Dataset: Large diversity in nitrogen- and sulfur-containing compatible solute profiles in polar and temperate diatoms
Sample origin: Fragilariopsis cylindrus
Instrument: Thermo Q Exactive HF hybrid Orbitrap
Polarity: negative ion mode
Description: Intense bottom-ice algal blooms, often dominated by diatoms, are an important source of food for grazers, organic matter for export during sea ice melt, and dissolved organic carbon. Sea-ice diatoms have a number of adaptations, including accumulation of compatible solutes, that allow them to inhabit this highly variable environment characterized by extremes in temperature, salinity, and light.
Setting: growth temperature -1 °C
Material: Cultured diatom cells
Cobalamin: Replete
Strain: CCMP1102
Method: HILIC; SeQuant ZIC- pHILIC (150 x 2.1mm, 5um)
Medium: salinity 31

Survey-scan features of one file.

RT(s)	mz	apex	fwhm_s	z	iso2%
137	145.086	2.5e5	8	-	-
137	185.118	1.0e5	13	-	-
138	129.055	6.2e5	11	-	-
138	426.207	2.7e5	10	-	-
138	84.008	2.1e5	50	-	-
138	137.024	1.6e5	8	-	-
138	61.010	1.6e5	19	-	-
138	141.091	1.6e5	6	-	-
138	372.245	1.2e5	8	-	-
138	167.057	8.8e4	13	-	-
139	92.024	6.1e5	6	-	-
139	82.029	4.6e5	8	-	-
139	107.043	3.8e5	9	-	-
139	99.019	3.6e5	7	-	-
139	311.169	3.1e5	90	-	-
139	131.035	2.6e5	7	-	-
139	179.034	2.3e5	8	-	-
139	110.035	2.0e5	12	-	-
139	114.019	1.8e5	50	-	-
139	369.228	1.7e5	7	-	-
139	442.236	1.1e5	5	-	-
139	206.163	1.1e5	9	-	-
140	121.051	3.5e5	7	-	-
141	60.979	3.0e5	11	-	-
141	173.118	1.8e5	10	-	-
141	146.965	1.2e5	6	-	-
142	60.869	6.0e5	6	-	-
142	339.905	3.1e5	16	-	-
142	171.102	2.9e5	35	-	-
142	242.176	2.2e5	8	-	-
142	60.967	2.0e5	17	-	-
142	88.003	1.3e5	16	-	-
143	163.076	2.3e5	9	-	-
143	402.196	1.3e5	6	-	-
144	383.096	2.7e5	6	-	-
144	138.019	2.2e5	8	-	-
144	174.022	1.5e5	12	-	-
144	394.235	1.1e5	5	-	-
144	128.034	1.1e5	10	-	-
145	137.940	1.4e5	18	-	-
145	297.153	1.3e5	18	-	-
146	61.027	3.0e5	14	-	-
147	61.115	7.4e5	15	-	-
147	60.869	7.2e5	7	-	-
147	133.051	2.4e5	10	-	-
147	154.087	1.8e5	27	-	-
147	239.140	1.4e5	51	-	-
149	227.546	1.4e5	8	-	-
150	107.024	1.2e5	7	-	-
151	320.118	2.3e5	7	-	-
151	187.134	1.5e5	5	-	-
151	154.947	1.4e5	25	-	-
152	169.008	3.5e5	9	-	-
153	131.070	3.2e5	7	-	-
153	60.979	2.5e5	31	-	-
153	64.000	1.5e5	6	-	-
153	114.055	1.1e5	17	-	-
154	130.040	5.3e5	6	-	-
154	120.056	5.2e5	6	-	-
154	171.067	3.7e5	5	-	-
154	131.035	3.5e5	15	-	-
154	121.051	3.3e5	17	-	-
154	159.067	2.4e5	33	-	-
154	146.072	1.9e5	13	-	-
154	87.008	1.1e5	14	-	-
155	115.039	5.6e5	8	-	-
155	135.044	4.3e5	6	-	-
156	96.008	2.1e5	6	-	-
156	110.035	1.6e5	22	-	-
156	89.023	1.3e5	10	-	-
156	88.003	9.9e4	6	-	-
157	155.071	2.1e5	7	-	-
157	183.102	2.0e5	12	-	-
157	300.193	1.4e5	7	-	-
157	272.884	9.3e4	14	-	-
158	61.009	1.6e5	12	-	-
158	156.996	1.5e5	5	-	-
159	61.036	2.9e5	22	-	-
160	265.158	4.3e5	6	-	-
160	167.087	2.4e5	5	-	-
160	157.086	1.8e5	16	-	-
161	74.990	7.1e5	5	-	-
161	60.869	5.9e5	12	-	-
161	178.027	5.1e5	4	-	-
161	312.171	4.9e5	3	-	-
161	357.215	4.7e5	4	-	-
161	463.282	4.4e5	4	-	-
161	192.066	4.4e5	6	-	-
161	159.102	4.0e5	3	-	-
161	92.021	3.8e5	4	-	-
161	306.102	3.1e5	4	-	-
161	367.213	2.1e5	6	-	-
161	199.097	2.0e5	6	-	-
161	143.070	1.8e5	7	-	-
161	277.145	1.1e5	11	-	-
163	107.024	1.9e5	31	-	-
163	60.973	1.9e5	6	-	-
163	227.543	1.7e5	10	-	-
164	172.061	3.4e5	12	-	-
164	213.074	3.0e5	15	-	-
164	95.024	1.1e5	16	-	-
165	65.997	1.5e5	7	-	-
165	99.019	1.4e5	13	-	-
166	61.017	2.2e5	12	-	-
166	164.035	2.0e5	9	-	-
166	90.970	2.0e5	15	-	-
166	138.066	1.6e5	13	-	-
166	101.023	1.1e5	23	-	-
166	138.019	9.0e4	7	-	-
167	60.979	2.7e5	21	-	-
168	60.967	2.2e5	12	-	-
168	64.000	1.6e5	16	-	-
168	189.078	9.2e4	10	-	-
169	60.957	3.5e5	59	-	-
169	226.054	2.2e5	47	-	-
169	272.884	1.5e5	18	-	-
170	82.040	4.6e5	6	-	-
170	65.013	4.1e5	11	-	-
170	145.051	3.9e5	13	-	-
170	130.040	3.2e5	7	-	-
170	136.051	2.3e5	15	-	-
170	131.035	2.2e5	5	-	-
170	147.067	1.7e5	13	-	-
170	122.035	1.6e5	13	-	-
170	122.967	1.4e5	22	-	-
170	124.051	1.3e5	9	-	-
171	118.040	3.2e5	7	-	-
171	195.905	2.1e5	54	-	-
171	204.124	2.1e5	20	-	-
171	198.078	1.4e5	6	-	-
171	87.008	9.0e4	8	-	-
172	123.901	1.4e5	25	-	-
173	227.540	2.2e5	28	-	-
173	112.998	1.5e5	80	-	-
174	60.869	6.2e5	8	-	-
174	72.008	1.3e5	25	-	-
174	283.637	9.1e4	13	-	-
176	165.019	3.8e5	80	-	-
176	194.939	1.5e5	16	-	-
176	114.055	1.0e5	8	-	-
178	60.869	6.8e5	10	-	-
178	157.015	5.0e5	106	-	-
178	118.926	1.6e5	33	-	-
180	114.019	1.7e5	32	-	-
181	239.140	1.7e5	7	-	-
181	133.050	2.3e5	9	-	-
181	154.086	1.0e5	6	-	-
182	111.055	1.9e5	9	-	-
182	122.035	1.9e5	8	-	-
182	138.066	1.9e5	6	-	-
182	95.024	1.6e5	10	-	-
182	99.019	1.2e5	8	-	-
182	283.637	8.2e4	8	-	-
183	213.074	2.6e5	19	-	-
183	138.019	9.2e4	15	-	-
184	131.035	1.4e5	12	-	-
184	110.035	1.0e5	11	-	-
185	297.153	1.4e5	11	-	-
185	87.008	9.0e4	4	-	-
186	60.869	6.8e5	13	-	-
186	61.027	3.0e5	42	-	-
186	134.046	2.6e5	34	-	-
186	72.008	1.3e5	19	-	-
186	134.894	1.0e5	6	-	-
187	60.974	1.9e5	6	-	-
187	188.939	1.6e5	38	-	-
187	102.055	1.6e5	81	-	-
188	272.884	1.3e5	9	-	-
189	60.967	2.5e5	18	-	-
189	61.017	2.2e5	23	-	-
189	88.003	1.1e5	14	-	-
190	146.965	1.6e5	42	-	-
190	90.970	1.5e5	16	-	-
190	137.940	1.0e5	6	-	-
191	122.967	1.1e5	9	-	-
193	61.115	7.5e5	21	-	-
193	60.869	6.6e5	12	-	-
193	88.039	1.7e5	8	-	-
193	61.010	1.7e5	13	-	-
194	141.001	1.3e5	18	-	-
198	145.051	4.7e5	6	-	-
198	121.040	3.8e5	21	-	-
198	81.045	3.8e5	13	-	-
198	60.957	3.5e5	15	-	-
198	107.043	3.4e5	10	-	-
198	99.019	2.5e5	12	-	-
198	171.067	2.4e5	8	-	-
198	131.035	2.4e5	4	-	-
198	138.066	1.8e5	8	-	-
198	107.024	1.7e5	13	-	-
199	121.051	2.5e5	9	-	-
199	117.018	1.6e5	6	-	-
200	60.869	6.7e5	9	-	-
200	61.027	2.9e5	24	-	-
200	111.019	1.2e5	21	-	-
200	80.011	1.1e5	9	-	-
201	227.202	1.5e5	61	-	-
203	138.019	1.3e5	12	-	-
203	293.177	1.2e5	12	-	-
203	272.884	1.0e5	8	-	-
203	167.057	8.1e4	9	-	-
204	132.056	6.8e5	10	-	-
204	82.040	5.8e5	9	-	-
204	92.024	4.7e5	5	-	-
204	136.051	3.9e5	6	-	-
204	105.045	3.5e5	13	-	-
204	150.066	3.1e5	11	-	-
204	134.035	2.9e5	11	-	-
204	111.055	2.9e5	11	-	-
204	124.051	2.7e5	7	-	-
204	125.035	2.5e5	20	-	-
204	110.035	2.4e5	8	-	-
204	130.040	2.3e5	8	-	-
204	95.024	2.2e5	7	-	-
204	159.067	1.6e5	11	-	-
204	137.940	1.1e5	7	-	-
205	82.029	4.1e5	10	-	-
205	123.055	3.1e5	12	-	-
206	227.140	1.6e5	34	-	-
207	171.138	2.0e5	32	-	-
208	118.926	9.8e4	11	-	-
209	61.010	1.4e5	8	-	-
210	227.538	1.2e5	8	-	-
211	134.894	8.2e4	6	-	-
212	60.869	6.6e5	7	-	-
214	65.013	1.5e5	10	-	-
214	137.940	1.1e5	16	-	-
214	123.901	1.1e5	23	-	-
215	84.950	6.1e5	19	-	-
215	131.035	1.6e5	7	-	-
215	239.140	1.3e5	10	-	-
217	115.003	1.1e5	7	-	-
217	78.966	1.1e5	13	-	-
217	281.249	9.0e4	7	-	-
217	213.074	2.3e5	14	-	-
217	61.998	1.9e5	15	-	-
217	167.931	9.3e4	8	-	-
218	87.044	3.9e5	54	-	-
219	61.027	3.0e5	10	-	-
219	88.039	2.2e5	40	-	-
220	61.115	7.6e5	30	-	-
220	96.008	1.6e5	18	-	-
220	61.010	1.5e5	19	-	-
222	60.979	3.0e5	23	-	-
222	186.006	2.6e5	25	-	-
223	60.974	2.1e5	50	-	-
225	60.869	7.6e5	13	-	-
225	60.957	2.5e5	7	-	-
226	61.027	2.8e5	24	-	-
226	102.055	1.3e5	20	-	-
226	167.931	8.1e4	5	-	-
227	89.023	1.2e5	22	-	-
229	188.939	1.4e5	24	-	-
229	80.011	1.0e5	13	-	-
230	132.056	7.5e5	6	-	-
230	60.870	6.6e5	3	-	-
230	120.056	4.0e5	5	-	-
230	145.051	3.9e5	6	-	-
230	121.051	3.9e5	5	-	-
230	157.051	2.7e5	6	-	-
230	163.061	2.2e5	6	-	-
230	148.051	2.0e5	7	-	-
230	81.045	1.8e5	29	-	-
230	136.051	1.8e5	6	-	-
230	95.024	1.1e5	6	-	-
230	137.035	8.1e4	5	-	-
230	91.029	4.7e5	5	-	-
230	105.045	2.8e5	6	-	-
230	111.055	1.4e5	7	-	-
230	110.035	1.4e5	15	-	-
231	82.029	2.1e5	15	-	-
231	68.013	1.4e5	15	-	-
232	297.153	1.7e5	18	-	-
233	116.933	4.2e5	256	-	-
233	61.017	1.7e5	6	-	-
233	206.163	1.3e5	13	-	-
233	72.008	1.3e5	15	-	-
233	167.057	9.5e4	11	-	-
234	60.869	7.5e5	11	-	-
235	95.979	4.5e5	63	-	-
235	101.060	1.5e5	46	-	-
235	117.018	1.0e5	7	-	-
236	61.010	1.7e5	8	-	-
236	194.939	1.7e5	50	-	-
237	154.947	3.0e5	46	-	-
239	172.957	5.3e5	82	-	-
239	195.906	1.5e5	12	-	-
239	148.051	1.4e5	8	-	-
240	87.008	6.7e5	31	-	-
241	134.035	1.3e5	4	-	-
241	239.140	9.6e4	25	-	-
242	214.081	2.4e5	34	-	-
242	219.175	1.5e5	9	-	-
242	78.966	1.3e5	9	-	-
242	283.637	9.2e4	7	-	-
242	60.957	2.5e5	17	-	-
243	77.968	1.0e5	15	-	-
244	141.001	1.6e5	61	-	-
244	143.070	1.4e5	20	-	-
244	96.984	9.9e4	12	-	-
245	215.092	1.4e5	10	-	-
246	126.904	2.5e5	17	-	-
246	103.039	1.2e5	14	-	-
246	88.003	8.2e4	6	-	-
249	71.013	2.4e5	48	-	-
249	111.019	2.2e5	22	-	-
249	72.992	1.7e5	16	-	-
250	209.949	4.3e5	18	-	-
250	96.008	1.5e5	22	-	-
250	61.010	1.5e5	9	-	-
251	249.977	7.1e5	302	-	-
251	61.027	3.0e5	23	-	-
251	60.979	2.2e5	20	-	-
251	123.901	8.8e4	10	-	-
252	227.533	2.0e5	9	-	-
252	316.922	1.9e5	23	-	-
252	114.019	1.4e5	16	-	-
252	112.998	1.1e5	8	-	-
253	132.056	6.2e5	6	-	-
253	107.043	3.8e5	10	-	-
253	145.051	3.8e5	7	-	-
253	121.051	3.5e5	11	-	-
253	130.040	3.4e5	6	-	-
253	150.066	2.9e5	6	-	-
253	123.055	2.9e5	5	-	-
253	118.040	2.7e5	10	-	-
253	213.074	2.4e5	9	-	-
253	171.067	2.2e5	8	-	-
253	147.067	2.1e5	4	-	-
253	148.051	2.1e5	16	-	-
253	124.983	1.5e5	18	-	-
253	107.024	1.4e5	6	-	-
253	114.935	7.1e5	8	-	-
253	250.892	4.9e5	14	-	-
253	61.978	2.0e5	7	-	-
253	186.905	1.0e5	7	-	-
254	273.077	2.6e5	17	-	-
254	61.017	2.4e5	24	-	-
254	227.525	2.2e5	115	-	-
254	227.201	1.5e5	21	-	-
254	154.086	1.3e5	21	-	-
255	60.967	1.8e5	18	-	-
255	115.075	1.5e5	30	-	-
255	78.966	1.4e5	10	-	-
256	61.002	6.6e5	5	-	-
256	62.984	5.5e5	13	-	-
256	225.927	1.9e5	22	-	-
256	162.913	1.8e5	17	-	-
256	77.968	1.1e5	9	-	-
256	137.940	1.1e5	17	-	-
257	115.039	1.9e5	45	-	-
257	206.163	1.1e5	13	-	-
258	168.059	4.4e5	40	-	-
258	61.004	4.4e5	14	-	-
261	114.935	7.2e5	4	-	-
261	95.979	5.2e5	43	-	-
261	231.943	2.5e5	25	-	-
261	284.162	1.2e5	10	-	-
261	134.894	1.1e5	9	-	-
262	115.920	3.3e5	20	-	-
262	101.060	1.6e5	38	-	-
262	72.992	1.5e5	6	-	-
262	201.906	1.2e5	8	-	-
263	92.049	1.2e5	6	-	-
264	194.076	1.5e5	19	-	-
264	111.055	1.4e5	10	-	-
265	61.115	7.6e5	18	-	-
265	114.935	6.0e5	5	-	-
265	60.967	2.3e5	22	-	-
265	123.901	1.2e5	32	-	-
265	284.268	4.1e5	206	-	-
265	250.996	1.9e5	30	-	-
271	107.024	1.2e5	6	-	-
271	92.049	1.1e5	6	-	-
272	65.013	2.4e5	25	-	-
272	227.530	1.5e5	20	-	-
272	65.997	1.4e5	6	-	-
273	235.954	2.4e5	30	-	-
276	114.935	6.4e5	10	-	-
276	150.066	1.9e5	11	-	-
277	68.013	1.8e5	11	-	-
277	297.153	1.7e5	30	-	-
277	96.008	1.4e5	79	-	-
277	131.035	9.2e4	6	-	-
279	284.162	1.6e5	24	-	-
279	168.013	1.3e5	7	-	-
281	128.034	1.5e5	10	-	-
281	159.067	1.1e5	10	-	-
282	78.966	1.3e5	27	-	-
283	61.115	7.3e5	18	-	-
283	60.957	3.3e5	35	-	-
283	61.005	2.5e5	30	-	-
283	206.163	9.3e4	5	-	-
284	96.984	1.0e5	18	-	-
285	180.094	4.1e5	38	-	-
285	213.074	2.2e5	27	-	-
285	92.049	1.1e5	21	-	-
285	115.039	1.1e5	5	-	-
286	120.056	4.2e5	7	-	-
286	121.051	3.8e5	6	-	-
